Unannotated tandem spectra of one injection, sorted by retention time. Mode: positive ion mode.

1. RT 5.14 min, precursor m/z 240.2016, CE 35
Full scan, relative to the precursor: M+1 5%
92.9246 91,
103.0942 100,
122.9785 86,
132.9392 90,
142.8849 88,
152.8546 91,
157.8114 90

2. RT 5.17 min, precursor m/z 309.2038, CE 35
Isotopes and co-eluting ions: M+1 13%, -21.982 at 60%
56.4056 14,
69.7598 14,
85.8411 15,
93.3188 14,
94.7795 14,
95.3156 13,
103.5143 15,
104.5128 14,
110.9477 13,
135.2087 14,
142.2444 14,
173.5339 29,
202.6554 14,
309.2044 100

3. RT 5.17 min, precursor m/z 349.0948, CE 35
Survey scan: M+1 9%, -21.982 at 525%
72.9877 18,
174.0392 100,
175.0425 54,
196.9629 18,
349.0954 53

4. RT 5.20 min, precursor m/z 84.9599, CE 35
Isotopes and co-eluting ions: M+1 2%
57.2159 94,
61.0715 100

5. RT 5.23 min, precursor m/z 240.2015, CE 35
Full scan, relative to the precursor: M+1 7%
71.9591 51,
73.1019 55,
87.0584 52,
103.1066 52,
223.1865 63,
240.2026 100

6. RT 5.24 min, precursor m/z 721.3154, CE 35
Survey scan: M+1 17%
67.9450 34,
77.8991 30,
89.9070 27,
128.0711 65,
173.0927 100,
317.8105 33,
474.8354 28,
670.2560 40,
721.3208 35

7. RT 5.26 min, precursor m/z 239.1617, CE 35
52.9337 27,
70.9074 27,
120.0927 37,
121.0868 30,
239.1620 100

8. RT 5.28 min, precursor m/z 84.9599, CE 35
58.2008 100,
60.7917 97,
65.3522 83,
73.2579 96,
78.4089 100,
81.3400 95

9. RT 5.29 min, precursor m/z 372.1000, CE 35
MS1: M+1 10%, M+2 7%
73.0472 100,
74.0466 15,
74.0504 11,
91.0578 77,
92.0572 16,
92.0609 8,
267.9998 9,
268.9792 15,
269.9799 19,
285.0104 36,
286.0107 62,
300.0616 7,
355.0710 15,
356.0719 73

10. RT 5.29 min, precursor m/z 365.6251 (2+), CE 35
84.0448 45,
102.0554 23,
120.0448 13,
130.0504 34,
148.0610 12,
168.0659 9,
178.0729 100,
179.0762 4,
214.0718 7,
297.1101 10,
343.1163 5,
454.1486 9

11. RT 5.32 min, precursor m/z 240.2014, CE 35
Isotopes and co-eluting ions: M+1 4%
55.4722 80,
71.0908 98,
89.1685 79,
95.1905 90,
133.4601 100,
165.8163 81

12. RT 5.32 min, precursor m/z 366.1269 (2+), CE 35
84.0448 51,
102.0555 18,
120.0446 10,
130.0504 32,
148.0395 4,
148.0608 14,
168.0659 13,
178.0729 100,
179.0763 5,
214.0719 7,
295.2922 4,
297.1100 11,
454.1487 9,
583.1916 4

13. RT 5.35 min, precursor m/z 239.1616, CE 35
58.0655 47,
63.9455 46,
64.0530 42,
76.0352 50,
85.9581 47,
128.0778 53,
141.0664 46,
182.9205 51,
220.7706 47,
239.1624 100

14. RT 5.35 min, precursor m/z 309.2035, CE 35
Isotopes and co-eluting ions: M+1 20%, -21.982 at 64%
50.8792 15,
51.6519 17,
58.2399 13,
58.6512 14,
78.2765 16,
88.4967 13,
96.5107 14,
173.5479 30,
181.2735 15,
206.4887 16,
241.7999 13,
300.8201 16,
309.2042 100

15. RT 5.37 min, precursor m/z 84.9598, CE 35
54.0969 72,
54.6271 91,
58.7768 100,
68.6058 91,
78.8153 76

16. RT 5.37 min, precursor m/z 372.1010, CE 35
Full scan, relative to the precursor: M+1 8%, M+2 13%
73.0472 100,
74.0466 16,
74.0504 10,
91.0578 94,
92.0572 17,
92.0610 11,
267.9996 6,
268.9791 13,
269.9793 17,
285.0108 44,
286.0105 77,
300.0638 5,
355.0709 11,
356.0716 76

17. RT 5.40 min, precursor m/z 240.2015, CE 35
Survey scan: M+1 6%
75.0664 53,
76.0742 46,
88.9808 44,
129.8428 48,
192.9775 49,
240.2025 100

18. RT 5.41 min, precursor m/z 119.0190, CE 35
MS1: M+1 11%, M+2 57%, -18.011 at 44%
51.0433 85,
60.9627 79,
71.0599 82,
86.9929 100,
89.0453 89

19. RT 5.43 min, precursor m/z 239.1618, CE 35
70.8857 31,
73.0470 54,
90.9641 32,
91.0577 41,
98.9071 27,
110.9106 33,
118.0710 30,
118.1331 30,
186.2111 30,
187.9030 28,
239.1625 100

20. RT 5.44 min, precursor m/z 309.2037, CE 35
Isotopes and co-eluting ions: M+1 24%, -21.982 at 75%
148.0806 14,
181.9302 15,
224.9960 16,
309.2047 100

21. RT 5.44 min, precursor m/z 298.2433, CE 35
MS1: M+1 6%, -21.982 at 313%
75.0383 11,
128.1328 11,
158.0538 11,
282.0529 19,
298.2444 100

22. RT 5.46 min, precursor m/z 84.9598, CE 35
52.7346 93,
54.2669 100,
56.3827 94,
60.1193 91

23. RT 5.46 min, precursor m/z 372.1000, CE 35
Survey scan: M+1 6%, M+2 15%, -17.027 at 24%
73.0472 100,
74.0466 12,
74.0505 10,
91.0578 76,
92.0572 13,
92.0609 6,
198.0686 4,
268.9789 14,
269.9799 19,
285.0104 42,
286.0110 54,
300.0625 7,
355.0716 5,
356.0724 64

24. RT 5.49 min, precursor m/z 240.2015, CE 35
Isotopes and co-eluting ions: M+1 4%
73.0202 61,
200.1323 69,
201.1724 66,
228.1267 62,
240.2025 100

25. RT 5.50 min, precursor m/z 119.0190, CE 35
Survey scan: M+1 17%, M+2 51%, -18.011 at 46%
60.6102 54,
69.9187 51,
80.5672 55,
81.7406 70,
91.0545 100,
98.5416 49,
105.4053 48

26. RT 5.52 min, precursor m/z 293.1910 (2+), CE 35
59.0495 13,
62.0603 16,
81.0703 32,
84.0811 14,
102.0918 100,
123.1173 63,
145.0500 46,
149.0239 58,
193.1389 98,
193.6404 16,
202.1080 86,
293.1915 49,
302.1967 16,
324.2192 17

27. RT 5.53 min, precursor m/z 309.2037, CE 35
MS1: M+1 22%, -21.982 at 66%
52.0206 17,
89.1014 15,
97.0570 15,
131.8935 18,
249.0821 15,
296.3591 18,
309.2045 100

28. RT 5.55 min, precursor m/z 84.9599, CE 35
52.9011 100,
70.5171 94,
79.6770 99

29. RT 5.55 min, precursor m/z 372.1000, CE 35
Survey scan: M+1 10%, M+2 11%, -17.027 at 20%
73.0472 100,
74.0465 12,
74.0504 10,
91.0578 97,
92.0573 13,
92.0607 8,
268.0014 6,
268.9793 8,
269.9790 19,
285.0104 48,
286.0103 66,
300.0622 6,
355.0718 6,
356.0713 64

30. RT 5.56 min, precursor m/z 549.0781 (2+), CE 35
136.0623 100,
159.0592 15,
177.0335 9,
293.1004 7,
312.0501 9,
330.0606 14,
410.0280 11,
428.0381 31,
451.9966 8,
500.0917 7,
549.0802 34,
572.1461 8,
590.1553 18,
670.1215 11

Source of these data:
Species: Vibrio cholerae
Instrument: Thermo Fusion Orbitrap
Study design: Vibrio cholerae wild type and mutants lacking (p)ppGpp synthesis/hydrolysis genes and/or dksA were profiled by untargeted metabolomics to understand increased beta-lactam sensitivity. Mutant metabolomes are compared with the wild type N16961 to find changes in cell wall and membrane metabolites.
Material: bacterial cells
Method: rp pos
Strain: N16961 background
This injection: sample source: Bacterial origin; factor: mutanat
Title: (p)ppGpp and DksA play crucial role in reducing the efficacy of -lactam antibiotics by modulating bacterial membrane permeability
